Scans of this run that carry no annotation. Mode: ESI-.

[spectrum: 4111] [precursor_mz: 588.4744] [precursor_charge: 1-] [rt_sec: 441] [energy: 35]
112.9851  38, 279.2317  47, 280.2355  40, 299.2148  37,
307.2616  39, 308.2663  41, 357.3047  38, 358.2307  37,
388.2592  36, 423.6948  39, 552.4973  100, 588.4734  64

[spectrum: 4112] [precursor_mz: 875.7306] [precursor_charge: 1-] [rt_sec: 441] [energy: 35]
139.1118  6, 192.8337  3, 251.0846  3, 278.7198  3,
279.2319  5, 281.2469  47, 293.2108  9, 299.2578  13,
311.2209  23, 368.1127  3, 478.9183  3, 593.4760  39,
611.4858  7, 875.7298  100

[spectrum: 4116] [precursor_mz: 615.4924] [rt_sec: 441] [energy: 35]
104.8772  87, 134.1199  81, 141.0851  100, 149.0229  85,
561.9213  95

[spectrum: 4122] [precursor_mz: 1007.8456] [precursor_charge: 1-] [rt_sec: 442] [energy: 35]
103.9686  3, 113.8578  2, 124.1633  3, 191.7718  4,
210.9928  3, 222.0399  4, 255.8449  3, 279.2315  24,
281.2471  71, 297.2009  4, 297.2411  5, 536.8513  4,
537.6185  4, 561.4866  100

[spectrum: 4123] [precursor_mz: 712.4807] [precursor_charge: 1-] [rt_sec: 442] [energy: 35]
100.9335  100, 158.9760  71, 201.9852  43, 247.2379  41

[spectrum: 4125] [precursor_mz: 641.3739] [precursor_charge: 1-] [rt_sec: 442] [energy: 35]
92.9532  20, 123.8884  20, 233.1236  19, 306.8174  19,
392.3345  21, 463.2750  23, 464.2707  24, 465.2729  60,
486.0352  19, 507.3198  68, 548.4196  21, 597.3692  100,
616.1439  20

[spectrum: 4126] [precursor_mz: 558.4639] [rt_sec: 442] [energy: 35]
100.2752  8, 104.5830  9, 110.9748  8, 125.1190  9,
173.4061  100, 182.7510  9, 377.2347  9

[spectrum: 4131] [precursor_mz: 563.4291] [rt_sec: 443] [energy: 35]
73.0630  3, 90.0945  3, 115.9200  4, 158.9747  5,
173.1761  3, 182.8607  3, 192.0780  5, 249.1480  9,
276.7882  3, 279.2318  8, 280.2351  17, 281.2473  40,
282.2508  64, 283.2534  38, 287.8674  3, 290.9325  4,
293.1384  7, 298.2443  5, 299.2480  6, 563.4301  100

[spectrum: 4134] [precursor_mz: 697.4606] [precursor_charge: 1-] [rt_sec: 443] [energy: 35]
80.0186  5, 83.0030  5, 84.0081  6, 100.9330  10,
112.9848  45, 158.9744  14, 279.2315  25, 281.2469  73,
297.2422  10, 303.2872  6, 480.2957  9, 561.4871  9,
629.4734  100, 687.0944  6

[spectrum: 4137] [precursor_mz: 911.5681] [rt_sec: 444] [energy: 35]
108.1309  22, 109.1429  20, 112.9849  100, 120.1350  21,
341.7038  32, 408.3113  34, 448.1219  31, 457.5526  38,
484.5645  35, 715.5743  57, 875.7421  40

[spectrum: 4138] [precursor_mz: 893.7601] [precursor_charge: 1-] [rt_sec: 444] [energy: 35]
137.0465  2, 166.0153  3, 212.1900  3, 227.2407  3,
279.2313  29, 281.2469  100, 282.1861  3, 297.2418  11,
318.1829  3, 422.3520  3, 561.4857  91, 809.6423  4

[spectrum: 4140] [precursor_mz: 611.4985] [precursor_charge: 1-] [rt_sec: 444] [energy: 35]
241.2159  66, 281.2468  100, 329.2471  56, 433.2811  38,
500.9648  26, 565.3729  44, 565.4989  35, 591.0791  27

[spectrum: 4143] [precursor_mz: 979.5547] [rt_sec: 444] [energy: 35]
103.0945  27, 112.9849  100, 126.0259  29, 134.0751  32,
145.9441  40, 145.9506  38, 221.0896  38, 395.8000  39,
581.0630  48, 593.7415  52, 638.5931  45

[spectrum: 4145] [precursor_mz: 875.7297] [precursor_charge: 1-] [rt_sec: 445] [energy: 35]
112.9851  2, 113.0965  2, 122.0105  2, 144.0267  2,
167.0089  2, 169.9660  2, 171.1019  4, 211.1329  3,
281.2469  47, 293.2099  12, 299.2572  16, 299.2740  4,
311.2209  21, 555.7656  3, 593.3541  3, 593.4756  48,
611.4846  7, 622.2896  3, 656.3141  3, 790.8395  3,
875.7305  100

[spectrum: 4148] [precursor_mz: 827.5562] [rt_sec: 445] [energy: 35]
96.9594  29, 109.9057  6, 112.8451  6, 112.9849  9,
113.9460  6, 118.9667  6, 146.9603  7, 149.0697  7,
159.0266  8, 161.8398  9, 174.9551  29, 242.9406  9,
381.1942  21, 391.0400  9, 409.1881  16, 540.1890  9,
691.4438  100, 797.4156  10, 827.5570  13

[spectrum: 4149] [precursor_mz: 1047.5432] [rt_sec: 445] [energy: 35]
112.9847  86, 115.8604  67, 118.9395  55, 118.9875  59,
120.0525  63, 158.1734  73, 173.8445  79, 330.2290  93,
546.0833  98, 585.1447  100, 589.5339  100, 608.8193  94,
675.1820  83, 710.9127  93, 928.4323  95, 946.8303  94,
955.2849  91

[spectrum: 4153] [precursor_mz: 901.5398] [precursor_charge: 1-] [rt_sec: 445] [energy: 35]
102.9562  100, 110.1450  35, 112.9850  80, 113.9179  40,
123.0436  42, 136.0557  49, 143.9859  46, 175.9683  47,
181.8602  49, 220.0691  56, 234.2979  55, 281.2462  86,
292.0584  53, 632.7933  71, 668.0668  67, 715.5667  79

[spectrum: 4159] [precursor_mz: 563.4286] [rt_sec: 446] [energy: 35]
135.8673  4, 241.2254  5, 277.3402  5, 279.2318  15,
280.2353  24, 281.2471  59, 282.2507  100, 283.2537  58,
297.2418  9, 298.2465  10, 299.2484  8, 359.8690  5,
413.8707  5, 419.8392  6, 446.1741  4, 563.4304  40

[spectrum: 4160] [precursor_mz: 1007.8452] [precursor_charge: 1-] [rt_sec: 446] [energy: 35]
106.0981  2, 151.9941  3, 279.2311  26, 281.2468  100,
297.2410  9, 404.1349  4, 475.2292  4, 561.4860  71

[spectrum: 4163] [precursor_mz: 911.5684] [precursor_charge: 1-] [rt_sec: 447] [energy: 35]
112.9849  100, 126.8607  7, 133.9421  5, 135.9216  5,
180.9720  20, 194.2082  7, 398.4047  8, 715.5739  62,
826.0098  9

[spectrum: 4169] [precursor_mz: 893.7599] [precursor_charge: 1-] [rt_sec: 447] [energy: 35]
197.0359  3, 202.1179  3, 218.0672  3, 279.2314  30,
281.2470  97, 297.2423  11, 304.0316  3, 561.4863  100,
603.4343  3, 690.7360  3, 748.3113  3

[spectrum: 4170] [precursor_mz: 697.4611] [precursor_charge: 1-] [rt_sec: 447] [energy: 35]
112.9849  46, 177.8106  6, 193.1721  6, 250.9868  6,
279.2313  31, 281.2471  100, 297.2419  10, 464.1194  7,
480.2940  13, 561.4859  13, 612.3889  11, 629.4735  99

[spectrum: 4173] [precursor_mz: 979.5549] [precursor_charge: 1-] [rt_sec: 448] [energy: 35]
102.9503  13, 112.9574  17, 112.9850  100, 147.9337  21,
154.9662  21, 177.0611  19, 206.1436  23, 408.9817  27,
629.6497  25, 976.6105  25

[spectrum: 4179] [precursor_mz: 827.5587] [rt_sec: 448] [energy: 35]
91.1275  6, 91.9314  6, 92.1036  5, 96.9594  37,
146.9604  14, 174.9552  41, 198.0231  10, 242.9419  13,
279.7146  11, 361.1256  13, 381.1938  24, 402.3353  11,
409.1878  19, 447.2774  10, 535.5978  12, 543.9047  12,
691.4442  100, 710.6422  13, 714.1605  12, 752.3417  10,
759.4293  14, 767.6044  54

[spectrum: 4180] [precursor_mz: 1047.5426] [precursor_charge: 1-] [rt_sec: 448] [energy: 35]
108.8577  29, 112.9850  100, 120.1322  31, 177.8535  34,
179.8216  35, 180.9728  35, 238.0789  38, 248.9591  53,
272.0968  46, 286.9227  40, 338.2933  44, 815.9506  46

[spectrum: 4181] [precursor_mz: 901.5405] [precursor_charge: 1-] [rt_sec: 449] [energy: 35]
99.9589  31, 102.9561  67, 112.9850  71, 129.9503  35,
135.9474  47, 158.8473  40, 209.2108  39, 235.9449  48,
281.2479  73, 344.9136  56, 421.8454  46, 507.8370  46,
555.8474  54, 629.4711  82, 715.5754  100, 833.3735  58

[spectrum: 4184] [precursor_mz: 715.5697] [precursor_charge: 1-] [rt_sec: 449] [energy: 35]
183.9772  56, 311.0437  65, 415.5066  60, 423.3738  59,
679.5859  98, 715.5790  100

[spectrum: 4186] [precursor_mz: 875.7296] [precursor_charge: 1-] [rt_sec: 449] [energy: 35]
112.9849  3, 114.9386  2, 139.1118  4, 157.9911  3,
171.1016  4, 184.1512  3, 188.0344  3, 281.2471  53,
293.2108  11, 299.2576  16, 311.2208  26, 427.7066  3,
449.3728  3, 564.2448  4, 593.4763  53, 611.4866  7,
721.8834  4, 875.7311  100

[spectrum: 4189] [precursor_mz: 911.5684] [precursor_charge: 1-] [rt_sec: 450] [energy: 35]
108.1194  10, 112.9850  100, 118.9761  11, 168.0427  12,
179.9320  12, 180.9721  14, 244.8730  15, 366.2417  14,
715.5744  68

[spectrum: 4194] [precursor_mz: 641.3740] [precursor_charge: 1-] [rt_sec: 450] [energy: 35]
88.1002  12, 120.8755  18, 136.9365  18, 216.7676  16,
387.8513  16, 424.9236  19, 465.2730  46, 507.3188  59,
597.3699  100

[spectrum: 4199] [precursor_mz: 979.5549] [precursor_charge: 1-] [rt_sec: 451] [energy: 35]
101.1019  22, 103.9076  23, 108.8875  26, 108.9122  23,
112.9849  100, 113.9314  24, 127.8287  26, 148.9829  29,
191.9545  39, 211.9388  34, 245.1883  35, 248.9595  48,
307.3542  36, 355.0507  42, 572.6288  54, 582.1366  44,
628.4778  47, 863.4040  47

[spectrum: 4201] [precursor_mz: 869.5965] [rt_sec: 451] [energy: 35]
93.9381  41, 96.8737  48, 112.9063  56, 112.9849  84,
152.8048  72, 153.9485  66, 183.1468  64, 196.8286  83,
280.0857  79, 328.9990  85, 331.2499  76, 404.7429  83,
451.0822  93, 571.2999  100, 595.0967  94, 647.5677  85,
708.9736  78, 794.7216  97

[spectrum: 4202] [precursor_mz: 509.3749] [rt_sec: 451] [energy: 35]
85.0702  15, 89.0942  14, 135.8385  16, 136.8429  15,
146.9608  18, 149.9997  15, 174.9552  80, 229.2757  14,
304.9126  100, 415.1651  16, 418.4328  16, 473.5033  15

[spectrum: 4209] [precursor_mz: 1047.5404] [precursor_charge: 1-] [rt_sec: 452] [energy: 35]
102.9004  52, 197.9915  75, 238.9551  84, 279.0774  93,
300.6861  83, 301.8260  83, 467.3100  100, 934.5024  100

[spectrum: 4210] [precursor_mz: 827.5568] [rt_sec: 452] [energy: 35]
168.0421  12, 174.9555  2, 356.2569  2, 372.0484  2,
676.0967  2, 691.4439  8, 767.6036  100

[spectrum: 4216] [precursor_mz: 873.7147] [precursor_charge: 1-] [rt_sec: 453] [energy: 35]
94.9411  7, 112.9847  11, 143.1530  10, 170.1860  11,
281.2472  84, 293.2098  16, 299.2582  16, 311.2214  45,
459.0778  13, 478.4767  13, 593.4761  100, 611.4837  19,
746.0782  13, 868.3820  14

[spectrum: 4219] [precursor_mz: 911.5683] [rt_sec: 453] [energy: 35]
110.0693  47, 112.9850  73, 120.1027  37, 130.9836  43,
145.0567  48, 184.9076  46, 276.3458  56, 406.3073  59,
427.0712  63, 627.0470  91, 708.7009  60, 710.5737  75,
713.8040  62, 715.5719  100, 767.9803  76

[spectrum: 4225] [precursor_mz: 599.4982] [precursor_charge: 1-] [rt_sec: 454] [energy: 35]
81.9188  29, 89.9830  28, 132.0441  33, 197.8513  28,
258.2580  38, 283.2608  29, 420.9169  31, 463.2717  100,
501.1066  33, 518.5040  30, 529.2363  31, 553.3213  64

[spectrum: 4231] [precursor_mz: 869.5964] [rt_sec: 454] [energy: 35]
94.9329  29, 106.8679  30, 107.8840  34, 107.9656  36,
112.8768  30, 112.9851  100, 123.0703  42, 166.9878  50,
188.1674  47, 234.0813  61, 297.0689  50, 413.7344  57,
445.7739  55, 534.2111  53, 741.5909  94, 749.2809  51

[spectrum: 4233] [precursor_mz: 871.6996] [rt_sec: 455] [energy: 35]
102.9224  12, 112.9848  19, 125.8960  17, 151.0902  14,
162.9283  16, 228.8527  19, 279.2318  51, 281.2469  76,
293.2097  21, 311.2215  76, 311.3205  20, 329.2326  22,
409.9850  23, 862.8962  20, 871.7002  100

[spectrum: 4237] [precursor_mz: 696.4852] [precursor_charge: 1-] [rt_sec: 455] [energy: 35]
100.9329  99, 115.9200  58, 158.9745  100, 160.9437  11,
211.9589  12, 240.8622  12, 338.1095  12, 542.5959  14

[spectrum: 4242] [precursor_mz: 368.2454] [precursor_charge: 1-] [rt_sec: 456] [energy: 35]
159.9641  16, 183.0492  16, 220.0206  16, 224.0759  63,
239.7740  16, 240.0222  16, 251.9977  17, 269.1804  14,
296.0966  53, 299.7345  14, 301.7132  18, 324.0147  21,
324.0917  100

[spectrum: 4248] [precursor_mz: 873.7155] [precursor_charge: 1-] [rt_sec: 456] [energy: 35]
96.9538  9, 97.1131  10, 105.9125  13, 118.1512  14,
119.8819  14, 120.0797  14, 129.8441  13, 158.8420  13,
211.1330  24, 281.2473  79, 311.2215  50, 457.9804  18,
593.4761  100, 623.9702  18, 691.6022  21, 815.6649  38

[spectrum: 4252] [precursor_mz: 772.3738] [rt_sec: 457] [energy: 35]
90.9610  2, 96.9796  3, 98.0296  3, 100.9330  11,
110.9842  3, 113.9986  3, 115.9199  12, 135.9940  4,
144.1052  4, 158.9745  21, 175.0759  5, 307.1747  5,
316.9902  6, 359.8624  6, 375.2381  10, 399.0032  5,
453.7110  5, 462.2845  73, 489.3229  6, 511.6141  6,
594.3810  100, 726.4782  67

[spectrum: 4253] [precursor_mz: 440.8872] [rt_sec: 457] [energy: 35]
69.0709  11, 74.1011  9, 143.0250  10, 146.9605  28,
159.9778  11, 174.9552  100, 189.8514  11, 304.9128  79

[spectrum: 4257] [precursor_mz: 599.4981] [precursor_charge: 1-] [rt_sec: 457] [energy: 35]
118.9415  21, 134.8829  20, 153.0225  30, 162.1463  22,
290.8355  22, 314.9509  21, 352.8256  25, 390.8162  22,
463.2721  100, 476.1770  24, 553.3209  35

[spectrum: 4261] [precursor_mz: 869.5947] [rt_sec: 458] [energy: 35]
112.9847  58, 113.1192  53, 197.8140  62, 357.9379  70,
741.5887  100

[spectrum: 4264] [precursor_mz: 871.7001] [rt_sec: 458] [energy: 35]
96.8539  10, 101.0974  9, 112.9851  12, 142.9806  13,
220.8458  15, 277.2158  19, 279.2307  26, 281.2468  90,
295.2252  19, 311.2215  89, 340.9649  16, 420.3351  20,
600.8418  20, 871.6982  100

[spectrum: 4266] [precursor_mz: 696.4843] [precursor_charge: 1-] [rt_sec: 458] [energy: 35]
100.9329  52, 115.9199  46, 121.9419  14, 156.1175  13,
158.9745  100, 319.3373  18, 321.9982  18, 454.8703  15,
463.4638  16, 482.9877  18, 633.5178  17, 675.4270  17

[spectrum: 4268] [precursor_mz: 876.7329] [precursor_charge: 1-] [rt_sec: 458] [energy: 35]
107.8856  14, 108.0362  14, 118.8565  13, 150.8712  16,
154.8267  17, 165.9913  16, 192.8186  20, 256.7969  21,
281.2470  51, 282.2502  19, 312.2254  21, 344.0075  20,
431.2418  21, 593.4751  48, 594.4813  79, 653.1030  20,
734.8786  19, 740.3120  22, 876.7331  100

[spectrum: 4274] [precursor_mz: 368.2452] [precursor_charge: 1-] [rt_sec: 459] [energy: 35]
85.0406  15, 137.9616  15, 148.1618  14, 183.0493  15,
191.7887  13, 194.8397  17, 206.1701  16, 207.8428  16,
212.8701  14, 224.0764  38, 251.9978  15, 255.1035  14,
268.0650  21, 296.0973  54, 314.6903  13, 324.0918  100

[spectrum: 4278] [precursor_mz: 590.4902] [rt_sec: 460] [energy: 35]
89.0616  60, 108.0582  61, 277.2713  70, 376.2222  58,
432.2857  74, 464.2160  55, 477.4851  59, 590.4898  100

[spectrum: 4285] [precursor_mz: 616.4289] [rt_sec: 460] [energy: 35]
78.9183  34, 375.2376  19, 462.2845  10, 480.2955  100,
546.1226  4, 554.3146  4, 570.3452  69

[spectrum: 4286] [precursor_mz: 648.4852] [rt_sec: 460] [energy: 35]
88.0940  7, 110.9752  100, 119.0427  6, 148.1886  7,
184.9562  7, 198.7883  7, 248.9623  7, 252.2729  6,
261.1132  8, 301.6723  7, 346.3174  6, 480.2949  17,
508.9086  7, 612.3921  10, 617.6542  8

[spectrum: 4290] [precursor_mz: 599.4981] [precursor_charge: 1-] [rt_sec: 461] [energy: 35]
99.8657  23, 157.8879  21, 389.8289  26, 426.8800  22,
431.5217  21, 463.2730  100, 495.5883  26, 553.3233  68

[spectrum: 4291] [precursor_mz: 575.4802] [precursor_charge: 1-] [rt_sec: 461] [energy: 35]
98.1264  28, 125.8328  28, 183.8556  25, 244.9207  28,
278.9571  31, 281.2474  80, 295.2628  46, 575.4813  100

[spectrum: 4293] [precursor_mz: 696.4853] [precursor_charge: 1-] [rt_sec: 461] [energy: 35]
99.9251  3, 100.9329  94, 115.9200  66, 116.9278  3,
158.9746  100

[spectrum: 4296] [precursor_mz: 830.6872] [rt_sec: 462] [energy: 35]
109.8737  9, 109.9024  11, 179.1094  13, 189.1514  14,
192.2274  14, 213.0580  16, 220.1459  28, 221.1534  86,
236.1041  100, 243.8292  14, 266.3065  16, 279.2315  61,
293.1742  88, 379.1087  18, 379.3257  17, 412.0728  17,
730.5249  16, 770.5681  41

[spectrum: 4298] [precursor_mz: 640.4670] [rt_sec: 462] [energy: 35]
102.9561  100, 363.1125  15, 445.3947  12, 445.7395  12,
533.3154  14, 631.5823  14

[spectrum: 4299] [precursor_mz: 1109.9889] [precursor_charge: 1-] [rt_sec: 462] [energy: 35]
107.9817  2, 135.9615  3, 146.0128  3, 146.1768  3,
155.0483  3, 175.9153  4, 222.9232  4, 228.0933  4,
281.9045  4, 366.8297  5, 445.1132  4, 572.4792  100,
813.5913  4, 842.1049  4, 970.0943  6

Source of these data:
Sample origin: Homo sapiens
Mass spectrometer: Obitrap ID-X Tribrid
This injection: material: tibial bone; clinical group: deceased body donor; decomposition stage: Skeletonised; method: HILIC, negative ESI, metabolomics; time: 872 days post-mortem
Project: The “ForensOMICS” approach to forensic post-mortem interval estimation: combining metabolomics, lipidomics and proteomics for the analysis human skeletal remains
